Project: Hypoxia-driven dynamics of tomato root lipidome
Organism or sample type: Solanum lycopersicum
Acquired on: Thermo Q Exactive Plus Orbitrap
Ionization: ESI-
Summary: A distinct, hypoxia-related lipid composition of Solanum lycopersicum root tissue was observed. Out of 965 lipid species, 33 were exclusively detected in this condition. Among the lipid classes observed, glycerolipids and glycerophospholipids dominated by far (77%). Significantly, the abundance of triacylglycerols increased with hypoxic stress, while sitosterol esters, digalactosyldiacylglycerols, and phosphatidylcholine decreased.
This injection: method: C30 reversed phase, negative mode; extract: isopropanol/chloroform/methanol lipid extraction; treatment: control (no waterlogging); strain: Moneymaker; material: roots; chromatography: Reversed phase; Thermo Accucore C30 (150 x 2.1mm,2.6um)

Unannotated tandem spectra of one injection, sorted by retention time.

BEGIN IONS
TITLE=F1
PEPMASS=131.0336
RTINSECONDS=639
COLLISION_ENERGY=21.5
113.9248 999
87.0435 619
99.9241 400
85.0645 324
131.0334 268
110.0577 228
84.9544 180
END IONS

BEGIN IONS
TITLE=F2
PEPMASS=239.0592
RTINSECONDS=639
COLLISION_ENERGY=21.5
223.0276 999
195.1380 500
70.9690 246
70.9734 226
69.0540 79
67.9540 79
88.0729 74
END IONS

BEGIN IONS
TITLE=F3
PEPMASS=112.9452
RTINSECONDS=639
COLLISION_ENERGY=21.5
68.9942 999
END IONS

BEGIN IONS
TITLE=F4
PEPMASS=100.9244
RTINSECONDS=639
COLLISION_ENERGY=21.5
100.9245 999
91.1165 32
END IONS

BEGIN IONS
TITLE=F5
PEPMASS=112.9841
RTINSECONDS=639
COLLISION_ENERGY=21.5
68.9942 999
112.9841 101
END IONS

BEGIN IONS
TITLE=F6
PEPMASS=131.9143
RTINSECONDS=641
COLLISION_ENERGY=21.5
115.9192 999
99.9242 118
71.2390 109
100.9318 63
END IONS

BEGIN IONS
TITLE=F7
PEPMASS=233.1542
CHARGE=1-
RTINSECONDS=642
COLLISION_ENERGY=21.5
233.1541 999
188.9418 24
130.8954 16
52.9093 15
195.1828 15
125.1650 15
147.9637 15
END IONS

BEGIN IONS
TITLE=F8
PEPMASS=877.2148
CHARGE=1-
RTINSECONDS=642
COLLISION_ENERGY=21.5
91.0205 999
239.0592 879
165.0399 836
223.0279 822
219.2202 185
313.0796 164
297.0471 133
239.0819 121
817.5834 120
865.6983 100
205.7906 91
END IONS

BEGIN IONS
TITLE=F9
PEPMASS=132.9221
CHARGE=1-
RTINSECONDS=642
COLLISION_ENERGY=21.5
115.9193 999
132.9221 190
100.9322 61
116.9194 50
END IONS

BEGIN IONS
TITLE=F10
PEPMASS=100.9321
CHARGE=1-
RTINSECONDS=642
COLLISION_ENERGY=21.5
100.9321 999
69.0786 245
69.0827 43
END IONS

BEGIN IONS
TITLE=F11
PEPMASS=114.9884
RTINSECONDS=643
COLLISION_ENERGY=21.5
99.9242 999
68.9941 499
97.9297 158
114.9884 86
END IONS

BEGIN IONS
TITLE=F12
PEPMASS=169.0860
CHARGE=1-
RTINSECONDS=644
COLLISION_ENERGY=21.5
125.0957 999
169.0856 306
97.2686 121
97.2631 89
71.0485 80
END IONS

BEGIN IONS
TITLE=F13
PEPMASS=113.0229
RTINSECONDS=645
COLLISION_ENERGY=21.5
68.9942 999
END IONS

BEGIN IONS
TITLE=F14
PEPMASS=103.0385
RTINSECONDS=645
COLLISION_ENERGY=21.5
57.0331 999
103.0383 513
100.9244 264
59.0485 243
END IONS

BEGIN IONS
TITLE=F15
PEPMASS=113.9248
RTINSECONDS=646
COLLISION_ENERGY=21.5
68.9942 999
69.9975 899
113.9248 853
97.9298 118
END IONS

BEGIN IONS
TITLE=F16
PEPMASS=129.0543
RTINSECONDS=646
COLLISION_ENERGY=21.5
97.2690 999
97.2633 876
85.0279 644
93.2350 564
129.0542 490
112.5223 459
81.0847 408
67.7686 386
END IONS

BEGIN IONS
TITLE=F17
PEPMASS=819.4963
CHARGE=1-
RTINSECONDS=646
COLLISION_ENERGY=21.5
819.5024 999
277.2169 486
539.2639 57
91.0580 57
377.2115 41
304.1337 37
END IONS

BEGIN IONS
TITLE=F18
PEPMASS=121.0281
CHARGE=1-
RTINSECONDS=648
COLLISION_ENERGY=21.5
121.0280 999
70.9334 192
94.0284 38
78.2862 32
57.4094 31
END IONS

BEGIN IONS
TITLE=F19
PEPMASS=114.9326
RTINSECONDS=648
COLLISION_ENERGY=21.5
114.9326 999
99.9242 633
68.9941 316
97.9295 89
END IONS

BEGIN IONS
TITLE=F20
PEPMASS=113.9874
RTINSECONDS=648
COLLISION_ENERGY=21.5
68.9942 999
69.9975 940
70.9481 231
113.9874 177
97.9297 139
72.0817 41
END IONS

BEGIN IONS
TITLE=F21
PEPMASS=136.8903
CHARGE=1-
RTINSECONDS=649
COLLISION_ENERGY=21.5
136.8904 999
93.0331 143
93.0442 59
END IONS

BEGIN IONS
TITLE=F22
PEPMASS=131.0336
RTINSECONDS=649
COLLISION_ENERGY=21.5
113.9246 999
87.0435 583
99.9241 430
85.0642 333
131.0340 262
END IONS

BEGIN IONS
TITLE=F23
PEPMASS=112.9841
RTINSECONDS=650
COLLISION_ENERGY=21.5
68.9942 999
112.9842 98
END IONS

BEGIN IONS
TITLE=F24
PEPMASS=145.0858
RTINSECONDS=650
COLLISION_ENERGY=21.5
115.9192 999
100.9321 364
116.9194 98
99.9243 50
101.0595 48
116.9273 45
83.0487 45
101.9323 40
END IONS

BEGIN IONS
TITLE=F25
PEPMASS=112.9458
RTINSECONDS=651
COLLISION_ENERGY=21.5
68.9942 999
END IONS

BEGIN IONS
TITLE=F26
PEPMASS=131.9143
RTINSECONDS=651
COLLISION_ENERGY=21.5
115.9192 999
99.9243 127
97.2650 74
100.9321 51
END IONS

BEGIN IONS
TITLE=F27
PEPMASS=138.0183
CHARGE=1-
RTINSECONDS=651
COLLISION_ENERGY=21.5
138.0184 999
108.0205 95
126.0222 70
55.0106 66
END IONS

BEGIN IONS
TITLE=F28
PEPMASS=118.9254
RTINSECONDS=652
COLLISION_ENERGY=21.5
118.9229 999
100.9241 114
END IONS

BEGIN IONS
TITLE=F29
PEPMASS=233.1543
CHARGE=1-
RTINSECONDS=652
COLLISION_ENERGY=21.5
233.1543 999
83.0483 19
182.7856 15
172.0727 13
END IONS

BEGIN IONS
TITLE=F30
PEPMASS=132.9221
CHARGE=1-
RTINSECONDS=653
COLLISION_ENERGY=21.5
115.9192 999
132.9221 202
100.9320 64
116.9194 54
END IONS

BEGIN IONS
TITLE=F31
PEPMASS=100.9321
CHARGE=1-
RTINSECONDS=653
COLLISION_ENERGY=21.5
100.9321 999
67.0516 14
71.8962 12
END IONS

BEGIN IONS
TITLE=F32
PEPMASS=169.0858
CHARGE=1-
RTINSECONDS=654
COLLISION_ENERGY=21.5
125.0956 999
169.0862 425
71.0485 82
97.0647 67
53.0067 56
END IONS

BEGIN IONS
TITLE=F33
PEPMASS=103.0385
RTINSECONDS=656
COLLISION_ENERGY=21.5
57.0331 999
59.0487 226
100.9240 212
71.9054 189
103.0386 164
END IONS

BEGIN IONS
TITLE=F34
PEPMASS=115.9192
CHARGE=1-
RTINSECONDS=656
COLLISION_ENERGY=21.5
115.9192 999
99.9242 105
70.9527 12
70.9484 11
END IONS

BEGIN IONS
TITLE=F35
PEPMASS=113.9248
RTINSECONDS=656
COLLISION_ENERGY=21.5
113.9248 999
68.9942 910
69.9976 726
97.9298 121
71.0196 48
END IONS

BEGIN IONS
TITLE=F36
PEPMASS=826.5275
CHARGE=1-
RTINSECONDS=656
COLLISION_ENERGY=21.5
112.9842 999
68.9941 121
766.5279 54
END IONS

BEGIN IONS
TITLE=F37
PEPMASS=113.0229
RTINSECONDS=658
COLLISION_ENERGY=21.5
68.9942 999
END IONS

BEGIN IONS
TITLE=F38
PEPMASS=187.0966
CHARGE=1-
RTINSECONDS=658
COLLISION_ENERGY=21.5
187.0967 999
125.0959 443
70.9320 231
159.8927 208
158.8915 164
143.8976 141
142.8968 129
113.9243 39
115.0724 35
END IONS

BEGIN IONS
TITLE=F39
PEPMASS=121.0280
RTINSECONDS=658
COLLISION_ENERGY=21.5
121.0280 999
97.2679 91
97.2627 36
78.3902 36
71.3536 34
114.0698 33
50.1197 32
END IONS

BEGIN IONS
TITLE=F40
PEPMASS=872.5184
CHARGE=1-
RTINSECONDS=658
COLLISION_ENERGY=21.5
158.9743 999
115.9192 468
100.9321 125
END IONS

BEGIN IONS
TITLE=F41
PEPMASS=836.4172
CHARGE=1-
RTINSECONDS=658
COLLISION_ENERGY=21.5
836.4150 999
776.3727 285
818.4050 188
570.1622 116
193.1948 93
488.9778 86
118.1215 81
84.0034 78
END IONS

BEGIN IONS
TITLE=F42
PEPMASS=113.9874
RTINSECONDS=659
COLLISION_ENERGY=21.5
68.9942 999
69.9975 920
113.9873 214
97.9296 144
END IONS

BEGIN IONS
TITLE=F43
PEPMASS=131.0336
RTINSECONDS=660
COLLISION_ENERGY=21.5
113.9247 999
87.0435 601
99.9242 485
131.0335 435
85.0643 279
END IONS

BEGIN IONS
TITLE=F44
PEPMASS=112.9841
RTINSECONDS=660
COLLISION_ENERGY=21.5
68.9942 999
112.9841 100
END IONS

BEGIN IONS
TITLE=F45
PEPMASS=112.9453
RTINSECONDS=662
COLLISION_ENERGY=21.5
68.9942 999
END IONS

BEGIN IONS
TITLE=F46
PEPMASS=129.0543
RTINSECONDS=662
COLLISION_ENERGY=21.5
71.2362 999
71.2400 462
85.0281 421
93.6537 213
58.6234 190
END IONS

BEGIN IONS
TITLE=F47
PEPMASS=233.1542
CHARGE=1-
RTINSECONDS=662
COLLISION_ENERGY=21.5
233.1541 999
219.0318 42
83.0487 27
188.9428 22
201.9398 17
200.9404 16
53.9659 14
147.1699 14
145.1619 13
END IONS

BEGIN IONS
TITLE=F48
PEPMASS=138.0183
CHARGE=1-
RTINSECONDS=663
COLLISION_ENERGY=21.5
138.0183 999
108.0203 74
100.0430 56
END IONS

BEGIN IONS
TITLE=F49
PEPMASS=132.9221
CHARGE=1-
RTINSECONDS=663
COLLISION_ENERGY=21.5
115.9192 999
132.9220 201
100.9320 60
116.9196 49
END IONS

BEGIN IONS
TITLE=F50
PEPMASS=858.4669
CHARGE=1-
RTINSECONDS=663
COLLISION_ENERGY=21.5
144.9221 999
115.9192 677
100.9320 288
112.9840 59
129.8763 41
199.7978 41
END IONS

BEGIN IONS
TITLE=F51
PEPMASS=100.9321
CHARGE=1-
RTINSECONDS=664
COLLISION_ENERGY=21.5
100.9321 999
59.0459 8
END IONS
